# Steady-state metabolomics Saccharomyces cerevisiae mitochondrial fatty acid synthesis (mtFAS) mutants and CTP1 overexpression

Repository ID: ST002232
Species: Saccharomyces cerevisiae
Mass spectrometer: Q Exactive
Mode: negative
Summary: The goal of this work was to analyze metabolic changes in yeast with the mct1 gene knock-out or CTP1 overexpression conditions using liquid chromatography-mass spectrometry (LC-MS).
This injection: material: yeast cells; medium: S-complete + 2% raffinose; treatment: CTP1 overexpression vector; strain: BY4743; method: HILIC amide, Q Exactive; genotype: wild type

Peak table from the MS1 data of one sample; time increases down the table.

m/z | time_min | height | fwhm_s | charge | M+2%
83.025 | 6.64 | 4.1e6 | 1 | 1 | -
91.030 | 6.64 | 3.6e6 | 1 | 1 | -
98.025 | 6.64 | 3.4e6 | 1 | 1 | -
188.093 | 6.66 | 1.3e7 | 2 | - | -
111.020 | 6.67 | 4.3e6 | 1 | - | -
134.895 | 6.69 | 5.1e6 | 3 | - | -
188.093 | 6.76 | 8.5e6 | 2 | 1 | -
218.103 | 6.76 | 5.2e6 | 2 | 1 | -
134.895 | 6.77 | 1.6e7 | 2 | - | -
116.929 | 6.77 | 5.3e6 | 2 | - | -
180.067 | 6.77 | 4.9e6 | 3 | - | -
160.062 | 6.77 | 4.9e6 | 3 | 1 | 18
172.062 | 6.77 | 4.5e6 | 2 | 1 | 9
136.892 | 6.77 | 4.5e6 | 2 | - | -
83.025 | 6.77 | 4.4e6 | 1 | - | -
159.093 | 6.81 | 7.8e6 | 1 | 1 | -
103.056 | 6.81 | 6.8e6 | 1 | - | -
116.051 | 6.81 | 1.2e7 | 1 | 1 | -
142.066 | 6.81 | 3.6e6 | 1 | - | -
134.895 | 6.82 | 1.9e7 | 2 | - | -
111.020 | 6.82 | 1.0e7 | 1 | 1 | -
116.929 | 6.82 | 9.4e6 | 1 | - | -
160.062 | 6.82 | 8.1e6 | 1 | - | -
188.093 | 6.82 | 6.9e6 | 1 | 1 | -
115.921 | 6.82 | 6.0e6 | 2 | - | -
74.025 | 6.82 | 6.0e6 | 1 | - | -
132.868 | 6.82 | 5.8e6 | 1 | - | -
116.036 | 6.82 | 5.8e6 | 1 | - | -
136.892 | 6.82 | 5.5e6 | 2 | - | -
259.018 | 6.82 | 3.9e6 | 1 | - | -
155.010 | 6.82 | 3.8e6 | 1 | - | -
100.934 | 6.82 | 3.3e6 | 2 | - | -
241.007 | 6.82 | 6.3e6 | 2 | - | -
272.997 | 6.82 | 6.1e6 | 2 | - | -
83.025 | 6.83 | 3.4e6 | 1 | - | -
219.078 | 6.83 | 7.0e6 | 2 | 1 | -
180.067 | 6.83 | 5.8e6 | 1 | 1 | -
231.077 | 6.83 | 4.7e6 | 2 | 1 | -
445.128 | 6.83 | 4.7e6 | 1 | 1 | -
429.154 | 6.83 | 4.1e6 | 1 | 1 | -
83.025 | 6.84 | 4.9e6 | 1 | - | -
111.020 | 6.86 | 1.4e7 | 1 | 1 | 4
116.929 | 6.86 | 6.6e6 | 1 | - | -
155.010 | 6.86 | 5.4e6 | 1 | - | -
116.036 | 6.86 | 4.9e6 | 2 | - | -
259.018 | 6.86 | 4.6e6 | 2 | - | -
188.093 | 6.86 | 3.7e6 | 1 | - | -
132.868 | 6.86 | 3.5e6 | 2 | - | -
74.025 | 6.86 | 4.1e6 | 2 | - | -
192.067 | 6.87 | 5.1e6 | 1 | - | -
231.077 | 6.87 | 4.8e6 | 2 | - | -
159.093 | 6.88 | 1.3e7 | 3 | 1 | -
142.066 | 6.88 | 5.5e6 | 3 | - | -
114.020 | 6.89 | 4.3e6 | 2 | - | -
111.020 | 6.89 | 3.7e6 | 1 | - | -
116.051 | 6.89 | 1.6e7 | 3 | 1 | -
131.091 | 6.89 | 1.5e7 | 1 | 1 | -
238.940 | 6.89 | 1.3e7 | 1 | - | -
194.950 | 6.89 | 7.5e6 | 1 | - | -
219.077 | 6.90 | 6.0e6 | 1 | 1 | -
192.067 | 6.90 | 4.0e6 | 2 | 1 | -
116.051 | 6.92 | 1.0e7 | 1 | - | -
158.082 | 6.92 | 7.1e6 | 1 | - | -
159.093 | 6.92 | 4.9e6 | 1 | - | -
142.066 | 6.92 | 3.4e6 | 1 | - | -
256.951 | 6.94 | 1.9e7 | 2 | - | -
114.020 | 6.94 | 1.2e7 | 1 | - | -
315.058 | 6.94 | 7.1e6 | 2 | - | -
111.020 | 6.94 | 5.9e6 | 1 | - | -
238.940 | 6.94 | 5.4e6 | 2 | - | -
219.077 | 6.95 | 5.2e6 | 2 | - | -
180.067 | 6.95 | 3.6e6 | 2 | - | -
114.020 | 6.96 | 6.7e6 | 1 | - | -
83.025 | 6.96 | 4.5e6 | 1 | - | -
91.030 | 6.96 | 3.9e6 | 2 | - | -
256.951 | 6.96 | 1.6e7 | 2 | - | -
116.051 | 6.96 | 4.5e6 | 2 | - | -
243.062 | 6.96 | 3.4e6 | 1 | - | -
146.083 | 6.98 | 9.9e6 | 1 | - | -
126.020 | 6.98 | 7.8e6 | 1 | - | -
98.025 | 6.98 | 7.4e6 | 1 | - | -
162.077 | 6.98 | 6.7e6 | 2 | - | -
82.030 | 6.98 | 4.5e6 | 2 | - | -
144.030 | 6.98 | 4.2e6 | 2 | - | -
75.009 | 6.98 | 4.1e6 | 1 | - | -
144.067 | 6.98 | 4.1e6 | 2 | - | -
167.046 | 6.98 | 3.7e6 | 1 | - | -
85.004 | 6.98 | 3.5e6 | 1 | - | -
169.098 | 6.98 | 3.5e6 | 2 | - | -
111.020 | 6.98 | 1.2e7 | 1 | - | -
130.083 | 6.98 | 1.0e7 | 2 | - | -
116.051 | 6.98 | 3.8e6 | 2 | - | -
131.085 | 6.98 | 3.6e6 | 3 | 1 | -
448.196 | 6.99 | 1.8e7 | 2 | 1 | 38
256.951 | 6.99 | 1.5e7 | 1 | - | -
315.050 | 6.99 | 1.4e7 | 1 | - | -
243.062 | 6.99 | 8.1e6 | 1 | - | -
377.123 | 6.99 | 6.4e6 | 2 | - | -
238.940 | 6.99 | 5.9e6 | 2 | - | -
406.110 | 6.99 | 5.9e6 | 1 | - | -
175.061 | 6.99 | 5.8e6 | 1 | - | -
317.101 | 6.99 | 5.6e6 | 1 | 1 | -
317.045 | 6.99 | 5.4e6 | 2 | - | -
298.963 | 6.99 | 5.2e6 | 2 | - | -
287.052 | 6.99 | 4.2e6 | 1 | - | -
227.961 | 6.99 | 4.2e6 | 1 | - | -
283.164 | 6.99 | 3.6e6 | 1 | - | -
482.180 | 6.99 | 3.3e6 | 3 | - | -
131.095 | 7.02 | 1.1e7 | 1 | 1 | 6
131.085 | 7.03 | 6.5e6 | 2 | - | -
114.020 | 7.03 | 3.8e6 | 2 | - | -
116.929 | 7.03 | 1.8e7 | 1 | - | -
131.095 | 7.03 | 7.4e6 | 1 | 1 | -
99.926 | 7.03 | 5.3e6 | 2 | - | -
146.082 | 7.05 | 1.2e7 | 1 | - | -
83.025 | 7.05 | 7.1e6 | 1 | - | -
162.077 | 7.05 | 6.9e6 | 3 | - | -
169.098 | 7.05 | 4.9e6 | 3 | - | -
91.030 | 7.05 | 4.5e6 | 1 | - | -
122.036 | 7.05 | 3.9e6 | 1 | - | -
134.036 | 7.05 | 3.7e6 | 1 | - | -
90.010 | 7.05 | 3.4e6 | 2 | - | -
317.101 | 7.06 | 7.4e6 | 2 | - | -
377.123 | 7.06 | 7.3e6 | 2 | - | -
283.164 | 7.06 | 7.0e6 | 2 | - | -
360.107 | 7.06 | 6.1e6 | 2 | - | -
299.138 | 7.06 | 5.2e6 | 2 | - | -
203.083 | 7.07 | 2.0e7 | 2 | 1 | -
153.031 | 7.07 | 1.8e7 | 1 | - | -
227.961 | 7.07 | 1.7e7 | 3 | - | -
248.077 | 7.07 | 7.2e6 | 3 | - | -
287.052 | 7.07 | 4.0e6 | 3 | - | -
83.025 | 7.08 | 5.2e6 | 2 | - | -
91.030 | 7.08 | 4.3e6 | 2 | - | -
122.036 | 7.08 | 3.4e6 | 2 | - | -
175.061 | 7.08 | 1.9e7 | 3 | - | -
155.010 | 7.08 | 5.2e6 | 2 | - | -
99.926 | 7.08 | 3.4e6 | 3 | - | -
203.083 | 7.10 | 1.1e7 | 1 | - | -
448.195 | 7.10 | 1.1e7 | 2 | - | -
283.164 | 7.10 | 5.9e6 | 2 | - | -
299.138 | 7.10 | 5.2e6 | 2 | 1 | -
377.123 | 7.10 | 3.7e6 | 2 | 1 | 32
116.929 | 7.13 | 1.4e7 | 2 | - | -
157.026 | 7.13 | 1.4e7 | 1 | 1 | -
113.036 | 7.13 | 1.3e7 | 2 | - | -
111.020 | 7.13 | 1.1e7 | 2 | 1 | -
175.061 | 7.13 | 9.8e6 | 1 | 1 | -
130.083 | 7.13 | 9.6e6 | 2 | - | -
115.921 | 7.13 | 9.5e6 | 1 | - | -
227.961 | 7.13 | 8.1e6 | 3 | - | -
130.083 | 7.13 | 7.6e6 | 2 | - | -
136.892 | 7.13 | 6.9e6 | 3 | - | -
129.039 | 7.13 | 5.3e6 | 2 | - | -
100.934 | 7.13 | 5.0e6 | 2 | - | -
85.004 | 7.13 | 4.9e6 | 5 | 1 | -
98.025 | 7.14 | 4.1e6 | 2 | - | -
282.084 | 7.17 | 6.4e6 | 3 | 1 | -
367.105 | 7.17 | 4.3e6 | 2 | - | -
282.084 | 7.21 | 9.4e6 | 1 | 1 | -
158.082 | 7.21 | 7.7e6 | 1 | 1 | -
113.036 | 7.21 | 4.1e6 | 1 | - | -
203.083 | 7.21 | 3.7e6 | 1 | - | -
116.929 | 7.21 | 3.6e6 | 1 | - | -
83.025 | 7.22 | 5.5e6 | 1 | - | -
122.036 | 7.22 | 3.7e6 | 1 | - | -
148.052 | 7.22 | 3.5e6 | 1 | 1 | -
98.025 | 7.22 | 3.4e6 | 2 | - | -
134.036 | 7.22 | 3.4e6 | 1 | 1 | -
85.004 | 7.23 | 4.1e6 | 1 | 1 | 24
158.082 | 7.24 | 8.6e6 | 1 | 1 | -
113.036 | 7.24 | 8.3e6 | 1 | - | -
157.026 | 7.24 | 8.3e6 | 1 | - | -
116.929 | 7.24 | 5.7e6 | 1 | - | -
111.020 | 7.24 | 4.8e6 | 1 | 1 | -
130.082 | 7.24 | 4.5e6 | 1 | - | -
215.033 | 7.24 | 3.6e6 | 1 | - | -
282.084 | 7.24 | 1.1e7 | 2 | 1 | -
366.109 | 7.24 | 9.9e6 | 2 | - | -
175.061 | 7.24 | 5.7e6 | 2 | 1 | -
227.961 | 7.24 | 4.6e6 | 2 | - | -
308.099 | 7.24 | 4.4e6 | 2 | 1 | -
116.929 | 7.28 | 5.5e6 | 1 | - | -
158.082 | 7.28 | 1.0e7 | 3 | - | -
215.033 | 7.28 | 4.7e6 | 1 | - | -
113.025 | 7.28 | 3.5e6 | 1 | - | -
111.020 | 7.28 | 3.5e6 | 1 | - | -
282.084 | 7.29 | 7.9e6 | 2 | 1 | 2
366.109 | 7.30 | 8.3e6 | 3 | - | -
164.072 | 7.30 | 7.7e6 | 4 | - | -
89.025 | 7.31 | 6.9e6 | 1 | - | -
113.025 | 7.31 | 4.4e6 | 1 | - | -
71.014 | 7.31 | 3.6e6 | 1 | - | -
179.056 | 7.32 | 1.1e7 | 2 | 1 | -
215.033 | 7.32 | 5.5e6 | 2 | - | -
113.025 | 7.32 | 5.5e6 | 2 | - | -
71.014 | 7.32 | 4.4e6 | 1 | - | -
134.895 | 7.34 | 1.3e7 | 2 | - | -
227.961 | 7.34 | 1.2e7 | 2 | - | -
278.981 | 7.34 | 5.1e6 | 2 | - | -
136.892 | 7.34 | 4.0e6 | 2 | - | -
83.025 | 7.35 | 5.3e6 | 1 | - | -
98.025 | 7.35 | 4.7e6 | 1 | - | -
91.030 | 7.35 | 4.2e6 | 1 | - | -
117.020 | 7.35 | 3.9e6 | 1 | - | -
111.020 | 7.35 | 3.6e6 | 1 | - | -
122.036 | 7.35 | 3.6e6 | 1 | - | -
157.026 | 7.38 | 1.7e7 | 1 | - | -
113.025 | 7.38 | 6.9e6 | 1 | - | -
71.014 | 7.38 | 5.0e6 | 1 | - | -
89.025 | 7.38 | 4.5e6 | 1 | - | -
101.025 | 7.38 | 4.3e6 | 1 | - | -
116.929 | 7.38 | 4.1e6 | 1 | - | -
143.035 | 7.38 | 3.4e6 | 1 | - | -
227.961 | 7.39 | 1.9e7 | 1 | - | -
113.025 | 7.39 | 1.5e7 | 1 | - | -
134.895 | 7.39 | 1.2e7 | 3 | - | -
217.030 | 7.39 | 1.1e7 | 2 | - | -
116.929 | 7.39 | 9.3e6 | 1 | - | -
278.981 | 7.39 | 9.1e6 | 1 | - | -
199.038 | 7.39 | 8.5e6 | 2 | 1 | 3
111.020 | 7.39 | 7.0e6 | 2 | - | -
175.061 | 7.39 | 6.2e6 | 2 | 1 | -
366.109 | 7.39 | 5.8e6 | 2 | - | -
128.031 | 7.39 | 5.3e6 | 2 | - | -
219.077 | 7.39 | 5.2e6 | 3 | 1 | -
136.892 | 7.39 | 3.9e6 | 2 | - | -
242.960 | 7.39 | 3.9e6 | 2 | - | -
119.035 | 7.39 | 3.7e6 | 3 | - | -
209.950 | 7.39 | 3.6e6 | 2 | - | -
94.981 | 7.40 | 7.7e6 | 2 | - | -
89.025 | 7.41 | 1.8e7 | 2 | - | -
71.014 | 7.41 | 1.2e7 | 3 | - | -
161.046 | 7.41 | 5.9e6 | 3 | - | -
113.025 | 7.42 | 1.2e7 | 2 | 1 | -
101.025 | 7.42 | 7.0e6 | 3 | - | -
143.035 | 7.42 | 6.5e6 | 3 | - | -
85.030 | 7.42 | 4.7e6 | 3 | - | -
87.009 | 7.42 | 4.1e6 | 2 | - | -
94.981 | 7.42 | 8.6e6 | 1 | - | -
128.039 | 7.44 | 1.4e7 | 2 | - | -
157.026 | 7.44 | 3.9e6 | 2 | - | -
96.960 | 7.45 | 3.5e6 | 1 | - | -
113.036 | 7.45 | 6.4e6 | 1 | - | -
219.077 | 7.45 | 3.7e6 | 2 | - | -
215.033 | 7.47 | 1.4e7 | 3 | 1 | -
113.025 | 7.47 | 1.4e7 | 1 | - | -
94.981 | 7.47 | 9.3e6 | 1 | - | -
101.025 | 7.47 | 7.7e6 | 2 | - | -
157.026 | 7.47 | 7.5e6 | 2 | - | -
143.035 | 7.47 | 6.6e6 | 2 | - | -
89.025 | 7.48 | 1.5e7 | 1 | 1 | 10
113.025 | 7.48 | 1.3e7 | 1 | - | -
71.014 | 7.48 | 1.1e7 | 2 | - | -
87.009 | 7.48 | 6.2e6 | 2 | - | -
85.030 | 7.48 | 4.9e6 | 2 | 1 | -
161.046 | 7.48 | 4.0e6 | 2 | - | -
179.056 | 7.49 | 1.9e7 | 2 | 1 | -
366.109 | 7.49 | 1.4e7 | 2 | - | -
328.107 | 7.49 | 1.2e7 | 2 | 1 | 4
94.981 | 7.49 | 1.2e7 | 2 | - | -
278.981 | 7.49 | 1.1e7 | 2 | - | -
199.038 | 7.49 | 8.8e6 | 2 | - | -
227.961 | 7.49 | 8.1e6 | 2 | - | -
113.036 | 7.49 | 7.3e6 | 2 | - | -
116.929 | 7.49 | 6.4e6 | 1 | - | -
242.960 | 7.49 | 3.7e6 | 2 | - | -
279.060 | 7.49 | 3.3e6 | 2 | - | -
94.981 | 7.51 | 1.8e7 | 2 | - | -
71.014 | 7.51 | 1.4e7 | 2 | - | -
101.025 | 7.51 | 1.3e7 | 1 | 1 | -
143.035 | 7.51 | 1.0e7 | 1 | - | -
116.929 | 7.51 | 6.1e6 | 1 | - | -
113.036 | 7.51 | 5.1e6 | 1 | - | -
111.020 | 7.51 | 3.6e6 | 1 | - | -
367.105 | 7.53 | 1.9e7 | 1 | 1 | -
179.056 | 7.53 | 1.1e7 | 1 | 1 | -
199.038 | 7.53 | 6.0e6 | 2 | - | -
116.929 | 7.53 | 5.7e6 | 2 | - | -
278.981 | 7.53 | 5.6e6 | 2 | 1 | -
366.109 | 7.53 | 5.2e6 | 2 | - | -
113.025 | 7.54 | 1.7e7 | 1 | - | -
71.014 | 7.54 | 1.2e7 | 1 | - | -
215.033 | 7.54 | 1.0e7 | 2 | - | -
143.035 | 7.54 | 8.1e6 | 1 | - | -
87.009 | 7.54 | 5.9e6 | 1 | - | -
85.030 | 7.54 | 5.0e6 | 1 | - | -
161.046 | 7.54 | 3.6e6 | 1 | 1 | -
217.030 | 7.54 | 3.5e6 | 2 | - | -
71.014 | 7.57 | 1.9e7 | 1 | - | -
101.025 | 7.57 | 9.2e6 | 2 | - | -
85.030 | 7.57 | 8.9e6 | 1 | - | -
119.035 | 7.57 | 4.6e6 | 1 | - | -
130.092 | 7.57 | 4.1e6 | 3 | - | -
95.014 | 7.57 | 3.5e6 | 2 | - | -
199.038 | 7.58 | 2.0e7 | 2 | - | -
227.961 | 7.58 | 1.8e7 | 2 | - | -
94.981 | 7.58 | 1.6e7 | 2 | - | -
278.981 | 7.58 | 1.5e7 | 1 | 1 | -
328.107 | 7.58 | 1.4e7 | 2 | - | -
116.929 | 7.58 | 1.2e7 | 2 | - | -
242.960 | 7.58 | 6.4e6 | 1 | - | -
279.060 | 7.58 | 5.0e6 | 2 | - | -
175.061 | 7.58 | 4.5e6 | 2 | 1 | -
209.950 | 7.58 | 4.5e6 | 1 | - | -
134.895 | 7.58 | 3.8e6 | 1 | - | -
204.981 | 7.58 | 3.8e6 | 2 | - | -
71.014 | 7.58 | 3.7e6 | 1 | - | -
113.036 | 7.58 | 3.4e6 | 2 | - | -
366.109 | 7.59 | 1.5e7 | 1 | - | -
217.030 | 7.60 | 1.6e7 | 1 | - | -
128.031 | 7.60 | 1.2e7 | 2 | - | -
101.025 | 7.60 | 1.1e7 | 1 | - | -
161.046 | 7.60 | 9.6e6 | 1 | - | -
111.020 | 7.60 | 7.5e6 | 1 | - | -
157.026 | 7.60 | 4.3e6 | 1 | - | -
94.981 | 7.61 | 1.5e7 | 1 | - | -
101.025 | 7.61 | 1.3e7 | 2 | 1 | -
143.035 | 7.61 | 1.2e7 | 2 | 1 | -
85.030 | 7.61 | 1.1e7 | 2 | 1 | -
87.009 | 7.61 | 9.1e6 | 3 | - | -
95.014 | 7.61 | 4.1e6 | 2 | - | -
71.014 | 7.62 | 1.8e7 | 1 | 1 | -
328.107 | 7.62 | 1.4e7 | 2 | - | -
217.030 | 7.62 | 9.2e6 | 1 | - | -
279.060 | 7.62 | 8.4e6 | 2 | 1 | -
119.035 | 7.62 | 5.4e6 | 1 | - | -
248.077 | 7.62 | 3.5e6 | 2 | - | -
130.092 | 7.62 | 3.4e6 | 1 | - | -
129.033 | 7.62 | 3.4e6 | 1 | 1 | -
87.009 | 7.64 | 4.4e6 | 2 | - | -
148.044 | 7.66 | 1.9e7 | 2 | 1 | 4
113.025 | 7.66 | 1.8e7 | 2 | 1 | 1
101.025 | 7.66 | 1.1e7 | 2 | - | -
143.035 | 7.66 | 7.8e6 | 2 | 1 | -
94.981 | 7.66 | 7.3e6 | 2 | - | -
217.030 | 7.66 | 7.1e6 | 1 | - | -
85.030 | 7.66 | 6.5e6 | 2 | - | -
161.046 | 7.66 | 4.8e6 | 2 | 1 | -
89.025 | 7.67 | 1.2e7 | 1 | 1 | 21
87.009 | 7.67 | 1.1e7 | 2 | - | -
75.009 | 7.67 | 6.0e6 | 2 | - | -
117.020 | 7.67 | 5.7e6 | 1 | - | -
83.025 | 7.67 | 4.3e6 | 1 | - | -
99.009 | 7.67 | 4.1e6 | 2 | - | -
98.025 | 7.67 | 4.0e6 | 2 | - | -
73.029 | 7.67 | 3.7e6 | 2 | - | -
71.014 | 7.67 | 1.1e7 | 1 | 1 | -
367.105 | 7.68 | 1.9e7 | 1 | 1 | 3
116.929 | 7.68 | 6.1e6 | 1 | - | -
366.109 | 7.68 | 4.4e6 | 2 | - | -
328.107 | 7.68 | 3.7e6 | 2 | 1 | 4
279.060 | 7.68 | 3.7e6 | 1 | - | -
179.056 | 7.68 | 1.5e7 | 1 | 1 | 1
128.038 | 7.68 | 1.5e7 | 1 | 1 | 9
215.033 | 7.70 | 6.9e6 | 2 | - | -
71.014 | 7.70 | 6.2e6 | 2 | - | -
113.025 | 7.73 | 1.5e7 | 1 | 1 | 2
215.033 | 7.73 | 1.4e7 | 1 | - | -
148.044 | 7.73 | 1.1e7 | 1 | 1 | 6
101.025 | 7.73 | 8.7e6 | 1 | 1 | -
143.035 | 7.73 | 6.6e6 | 1 | 1 | 2
87.009 | 7.73 | 6.2e6 | 1 | - | -
161.046 | 7.73 | 5.4e6 | 1 | - | -
217.030 | 7.73 | 5.1e6 | 1 | - | -
85.030 | 7.73 | 5.0e6 | 1 | 1 | -
94.981 | 7.73 | 3.9e6 | 1 | - | -
89.025 | 7.74 | 1.9e7 | 1 | 1 | 6
366.109 | 7.74 | 1.6e7 | 1 | - | -
116.929 | 7.74 | 1.5e7 | 1 | - | -
187.109 | 7.74 | 1.1e7 | 1 | - | -
340.125 | 7.74 | 9.6e6 | 1 | 1 | -
248.077 | 7.74 | 6.8e6 | 1 | - | -
328.107 | 7.74 | 5.4e6 | 1 | 1 | -
173.093 | 7.74 | 5.2e6 | 1 | - | -
119.035 | 7.74 | 3.7e6 | 1 | - | -
199.038 | 7.76 | 1.8e7 | 1 | 1 | -
179.056 | 7.76 | 1.6e7 | 1 | - | -
116.929 | 7.76 | 9.1e6 | 1 | - | -
308.099 | 7.76 | 8.9e6 | 1 | - | -
366.109 | 7.76 | 7.5e6 | 1 | - | -
187.109 | 7.76 | 6.7e6 | 1 | - | -
340.125 | 7.76 | 6.4e6 | 1 | - | -
173.093 | 7.76 | 3.5e6 | 1 | - | -
179.056 | 7.78 | 2.0e7 | 1 | 1 | -
89.025 | 7.78 | 1.9e7 | 1 | 1 | 3
113.025 | 7.78 | 1.8e7 | 1 | 1 | -
71.014 | 7.78 | 1.5e7 | 1 | 1 | -
101.025 | 7.78 | 9.4e6 | 1 | 1 | -
148.044 | 7.78 | 8.1e6 | 1 | - | -
143.035 | 7.78 | 7.2e6 | 1 | 1 | -
85.030 | 7.78 | 7.0e6 | 1 | 1 | -
87.009 | 7.78 | 6.6e6 | 1 | 1 | -
161.046 | 7.78 | 6.3e6 | 1 | 1 | 3
308.099 | 7.78 | 5.7e6 | 1 | - | -
116.929 | 7.78 | 5.3e6 | 1 | - | -
180.067 | 7.78 | 4.6e6 | 1 | 1 | -
111.020 | 7.78 | 4.4e6 | 1 | - | -
75.009 | 7.78 | 3.3e6 | 1 | - | -
217.030 | 7.80 | 6.7e6 | 1 | - | -
